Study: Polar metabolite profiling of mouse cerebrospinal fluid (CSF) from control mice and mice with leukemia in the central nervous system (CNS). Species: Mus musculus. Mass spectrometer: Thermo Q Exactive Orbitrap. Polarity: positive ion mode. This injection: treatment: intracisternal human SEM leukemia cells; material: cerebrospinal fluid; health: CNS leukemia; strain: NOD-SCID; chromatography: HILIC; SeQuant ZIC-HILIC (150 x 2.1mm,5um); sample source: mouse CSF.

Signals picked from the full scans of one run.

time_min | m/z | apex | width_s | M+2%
11.04 | 234.060 | 1.3e6 | 19 | -
11.04 | 249.060 | 9.0e5 | 14 | -
11.04 | 219.049 | 6.7e5 | 14 | -
11.04 | 484.129 | 6.0e5 | 17 | -
11.04 | 259.044 | 3.6e5 | 78 | -
11.04 | 231.061 | 3.3e5 | 13 | -
11.04 | 301.066 | 3.1e5 | 35 | -
11.04 | 393.102 | 3.0e5 | 22 | -
11.04 | 243.061 | 2.8e5 | 17 | -
11.04 | 388.058 | 2.5e5 | 13 | -
11.04 | 173.055 | 2.5e5 | 32 | -
11.06 | 358.133 | 2.2e6 | 19 | -
11.06 | 260.076 | 2.0e6 | 24 | -
11.06 | 282.081 | 1.7e6 | 21 | -
11.06 | 304.065 | 1.4e6 | 25 | -
11.06 | 408.113 | 9.1e5 | 65 | -
11.06 | 161.055 | 8.2e5 | 24 | -
11.06 | 228.050 | 7.9e5 | 29 | -
11.06 | 406.097 | 6.5e5 | 72 | -
11.06 | 298.055 | 5.1e5 | 19 | -
11.06 | 251.095 | 4.5e5 | 17 | -
11.06 | 489.084 | 3.9e5 | 14 | -
11.06 | 466.117 | 3.6e5 | 103 | -
11.06 | 370.097 | 3.3e5 | 65 | -
11.06 | 338.090 | 3.3e5 | 49 | -
11.06 | 381.112 | 3.2e5 | 32 | -
11.06 | 312.128 | 3.0e5 | 56 | -
11.06 | 217.045 | 2.4e5 | 8 | -
11.06 | 276.090 | 2.3e5 | 10 | -
11.06 | 490.118 | 2.2e5 | 27 | -
11.06 | 214.034 | 2.1e5 | 10 | -
11.09 | 335.058 | 2.6e6 | 16 | -
11.09 | 324.092 | 1.6e6 | 60 | -
11.09 | 277.055 | 1.5e6 | 14 | -
11.09 | 274.055 | 1.1e6 | 25 | -
11.09 | 312.092 | 1.0e6 | 19 | -
11.09 | 258.060 | 9.5e5 | 80 | -
11.09 | 175.071 | 6.9e5 | 11 | -
11.09 | 200.040 | 6.0e5 | 17 | -
11.09 | 394.097 | 5.7e5 | 76 | -
11.09 | 213.039 | 4.9e5 | 17 | -
11.09 | 286.055 | 4.2e5 | 45 | -
11.09 | 241.066 | 3.9e5 | 24 | -
11.09 | 210.039 | 2.7e5 | 17 | -
11.11 | 339.102 | 2.1e6 | 19 | -
11.11 | 171.040 | 7.4e5 | 14 | -
11.11 | 320.060 | 6.9e5 | 35 | -
11.11 | 198.027 | 6.9e5 | 13 | -
11.11 | 231.049 | 6.4e5 | 19 | -
11.11 | 388.086 | 5.5e5 | 76 | -
11.11 | 441.066 | 4.7e5 | 27 | -
11.11 | 185.044 | 4.5e5 | 21 | -
11.11 | 351.102 | 4.2e5 | 64 | -
11.11 | 351.032 | 3.3e5 | 11 | -
11.11 | 156.029 | 2.8e5 | 56 | -
11.11 | 508.129 | 2.2e5 | 53 | -
11.11 | 135.055 | 2.2e5 | 27 | -
11.14 | 295.065 | 1.1e6 | 14 | -
11.14 | 308.060 | 6.5e5 | 19 | -
11.14 | 259.055 | 3.7e5 | 22 | -
11.14 | 300.091 | 3.6e5 | 11 | -
11.14 | 309.092 | 3.2e5 | 32 | -
11.14 | 460.107 | 3.1e5 | 48 | -
11.14 | 324.128 | 2.9e5 | 40 | -
11.14 | 155.034 | 2.6e5 | 10 | -
11.14 | 458.021 | 2.6e5 | 13 | -
11.14 | 428.081 | 2.0e5 | 13 | -
11.17 | 422.092 | 3.1e5 | 88 | -
11.17 | 476.102 | 2.8e5 | 35 | -
11.19 | 226.055 | 2.8e6 | 22 | -
11.19 | 338.107 | 2.4e6 | 19 | -
11.19 | 218.065 | 2.2e6 | 16 | -
11.19 | 348.091 | 1.8e6 | 17 | -
11.19 | 442.062 | 1.8e6 | 29 | -
11.19 | 320.097 | 1.7e6 | 32 | -
11.19 | 231.011 | 1.6e6 | 19 | -
11.19 | 378.102 | 1.5e6 | 38 | -
11.19 | 222.060 | 1.5e6 | 17 | -
11.19 | 310.076 | 1.4e6 | 35 | -
11.19 | 328.086 | 1.3e6 | 16 | -
11.19 | 197.092 | 9.8e5 | 107 | -
11.19 | 149.023 | 7.2e5 | 416 | -
11.19 | 317.049 | 6.2e5 | 16 | -
11.19 | 141.018 | 6.1e5 | 14 | -
11.19 | 376.086 | 6.1e5 | 76 | -
11.19 | 279.070 | 6.0e5 | 21 | -
11.19 | 326.217 | 5.9e5 | 46 | -
11.19 | 305.047 | 5.8e5 | 14 | -
11.19 | 319.063 | 5.8e5 | 17 | -
11.19 | 165.051 | 5.4e5 | 29 | -
11.19 | 268.065 | 5.2e5 | 13 | -
11.19 | 257.029 | 5.1e5 | 22 | -
11.19 | 297.021 | 4.6e5 | 17 | -
11.19 | 311.108 | 4.6e5 | 17 | -
11.19 | 250.055 | 4.4e5 | 21 | -
11.19 | 115.039 | 4.2e5 | 69 | -
11.19 | 261.060 | 4.0e5 | 51 | -
11.19 | 167.034 | 3.5e5 | 22 | -
11.19 | 203.055 | 3.1e5 | 22 | -
11.19 | 341.088 | 3.1e5 | 19 | -
11.19 | 245.028 | 2.7e5 | 25 | -
11.19 | 456.134 | 2.6e5 | 57 | -
11.19 | 189.066 | 2.5e5 | 54 | -
11.19 | 416.081 | 2.5e5 | 86 | -
11.19 | 227.066 | 2.5e5 | 24 | -
11.19 | 370.076 | 2.5e5 | 73 | -
11.19 | 189.095 | 2.2e5 | 14 | -
11.19 | 437.090 | 2.1e5 | 22 | -
11.19 | 145.069 | 2.0e5 | 22 | -
11.22 | 180.050 | 2.6e6 | 11 | -
11.22 | 265.102 | 1.6e6 | 22 | -
11.22 | 236.123 | 1.0e6 | 32 | -
11.22 | 354.082 | 7.0e5 | 46 | -
11.22 | 252.071 | 6.7e5 | 29 | -
11.22 | 364.086 | 5.7e5 | 68 | -
11.22 | 424.108 | 4.6e5 | 75 | -
11.22 | 346.076 | 4.4e5 | 92 | -
11.22 | 447.018 | 4.0e5 | 25 | -
11.22 | 448.106 | 3.8e5 | 80 | -
11.22 | 221.149 | 3.6e5 | 11 | -
11.22 | 387.064 | 3.3e5 | 10 | -
11.22 | 333.042 | 3.3e5 | 22 | -
11.22 | 252.992 | 3.2e5 | 40 | -
11.22 | 470.149 | 3.1e5 | 56 | -
11.22 | 361.075 | 3.0e5 | 38 | -
11.22 | 315.081 | 2.7e5 | 68 | -
11.22 | 434.091 | 2.7e5 | 35 | -
11.22 | 377.070 | 2.6e5 | 35 | -
11.22 | 464.102 | 2.5e5 | 51 | -
11.22 | 127.058 | 2.4e5 | 53 | -
11.25 | 368.118 | 2.5e6 | 32 | -
11.25 | 291.129 | 1.6e6 | 13 | -
11.25 | 292.066 | 7.0e5 | 48 | -
11.25 | 372.092 | 3.5e5 | 80 | -
11.25 | 181.008 | 2.9e5 | 30 | -
11.25 | 118.050 | 2.4e5 | 64 | -
11.25 | 270.060 | 2.0e5 | 72 | -
11.25 | 367.133 | 2.0e5 | 6 | -
11.25 | 472.128 | 2.0e5 | 11 | -
11.27 | 160.108 | 3.6e5 | 62 | -
11.30 | 476.033 | 3.8e5 | 16 | -
11.30 | 331.065 | 3.5e5 | 37 | -
11.33 | 280.066 | 1.3e6 | 32 | -
11.33 | 164.055 | 1.1e6 | 16 | -
11.33 | 359.069 | 9.1e5 | 16 | -
11.33 | 352.086 | 7.2e5 | 95 | -
11.33 | 382.145 | 5.7e5 | 14 | -
11.33 | 177.050 | 4.7e5 | 11 | -
11.33 | 343.065 | 3.1e5 | 24 | -
11.33 | 447.123 | 2.7e5 | 13 | -
11.33 | 167.045 | 2.6e5 | 62 | -
11.33 | 267.118 | 2.5e5 | 29 | -
11.33 | 442.118 | 2.4e5 | 40 | -
11.33 | 380.081 | 2.4e5 | 27 | -
11.33 | 289.054 | 2.0e5 | 19 | -
11.35 | 335.071 | 5.3e5 | 14 | -
11.35 | 283.055 | 3.9e5 | 16 | -
11.35 | 371.060 | 2.4e5 | 27 | -
11.38 | 305.097 | 2.1e6 | 14 | -
11.38 | 247.055 | 1.3e6 | 13 | -
11.38 | 342.102 | 3.5e5 | 56 | -
11.38 | 709.789 | 3.4e5 | 18 | -
11.38 | 520.129 | 3.0e5 | 17 | -
11.38 | 327.080 | 2.9e5 | 11 | -
11.41 | 165.087 | 2.9e6 | 6 | -
11.41 | 245.113 | 2.6e6 | 6 | -
11.41 | 231.097 | 2.6e6 | 6 | -
11.41 | 284.133 | 2.5e6 | 6 | -
11.41 | 342.138 | 2.0e6 | 6 | -
11.41 | 249.107 | 1.6e6 | 6 | -
11.41 | 305.133 | 1.4e6 | 6 | -
11.41 | 252.107 | 1.3e6 | 6 | -
11.41 | 277.066 | 1.3e6 | 19 | -
11.41 | 375.113 | 1.2e6 | 13 | -
11.41 | 334.087 | 1.0e6 | 16 | -
11.41 | 350.155 | 9.5e5 | 13 | -
11.41 | 266.123 | 5.9e5 | 5 | -
11.41 | 218.102 | 3.7e5 | 43 | -
11.41 | 233.076 | 3.6e5 | 56 | -
11.41 | 241.081 | 3.4e5 | 14 | -
11.41 | 127.039 | 3.3e5 | 46 | -
11.43 | 110.060 | 2.0e5 | 85 | -
11.46 | 365.068 | 1.0e6 | 13 | -
11.46 | 307.065 | 9.9e5 | 13 | -
11.46 | 470.093 | 3.4e5 | 29 | -
11.46 | 332.060 | 3.4e5 | 40 | -
11.46 | 430.097 | 2.9e5 | 56 | -
11.46 | 362.118 | 2.8e5 | 10 | -
11.46 | 243.049 | 2.8e5 | 14 | -
11.46 | 325.076 | 2.7e5 | 10 | -
11.49 | 264.071 | 2.1e6 | 29 | -
11.49 | 360.113 | 1.8e6 | 13 | -
11.49 | 388.144 | 1.4e6 | 11 | -
11.49 | 242.641 | 5.4e5 | 21 | -
11.49 | 249.071 | 5.1e5 | 13 | -
11.49 | 427.095 | 4.9e5 | 11 | -
11.49 | 192.123 | 3.5e5 | 25 | -
11.49 | 328.066 | 3.4e5 | 60 | -
11.49 | 709.933 | 2.9e5 | 14 | -
11.49 | 205.154 | 2.3e5 | 18 | -
